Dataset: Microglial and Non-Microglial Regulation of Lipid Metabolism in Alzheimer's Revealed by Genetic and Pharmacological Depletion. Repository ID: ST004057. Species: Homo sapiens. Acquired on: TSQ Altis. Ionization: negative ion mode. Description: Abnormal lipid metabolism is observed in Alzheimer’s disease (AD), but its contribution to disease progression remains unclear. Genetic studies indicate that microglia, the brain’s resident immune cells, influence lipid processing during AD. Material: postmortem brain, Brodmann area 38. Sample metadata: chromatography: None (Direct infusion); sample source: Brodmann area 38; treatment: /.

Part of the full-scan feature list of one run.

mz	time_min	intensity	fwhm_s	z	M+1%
649.5	0.15	1.1e5	9	-	-
646.7	0.15	8.5e4	12	-	-
690.0	0.15	7.4e4	9	-	-
703.5	0.15	7.4e4	9	-	-
665.0	0.15	7.3e4	5	-	-
922.5	0.15	6.8e4	4	-	-
652.3	0.15	6.4e4	7	-	-
915.0	0.15	5.8e4	8	-	-
928.5	0.15	4.9e4	17	-	-
758.3	0.16	9.8e4	8	-	-
622.2	0.16	8.3e4	8	-	-
866.5	0.16	7.6e4	6	-	-
645.4	0.16	7.1e4	9	-	-
674.0	0.16	6.5e4	11	-	-
941.3	0.16	6.5e4	18	-	-
960.7	0.16	5.1e4	9	-	-
964.9	0.16	4.8e4	16	-	-
925.8	0.16	4.6e4	11	-	-
994.5	0.16	4.5e4	8	-	-
989.0	0.16	3.6e4	9	-	-
722.7	0.17	1.3e5	7	-	-
761.2	0.17	7.9e4	6	-	-
899.6	0.17	4.6e4	7	-	-
997.8	0.17	2.8e4	6	-	-
742.0	0.19	1.1e5	10	-	-
702.8	0.19	9.4e4	9	-	-
874.1	0.19	5.0e4	7	-	-
672.1	0.19	4.9e4	4	-	-
638.0	0.19	4.3e4	7	-	-
998.8	0.19	3.7e4	5	-	-
715.4	0.20	1.2e5	51	-	-
635.2	0.20	7.3e4	43	-	-
942.2	0.20	5.0e4	4	-	-
625.4	0.21	5.5e4	5	-	-
961.7	0.21	4.6e4	9	-	-
828.2	0.23	6.5e4	7	-	-
944.2	0.23	4.4e4	10	-	-
719.3	0.24	8.1e4	25	-	-
676.2	0.24	5.7e4	9	-	-
919.8	0.24	4.7e4	14	-	-
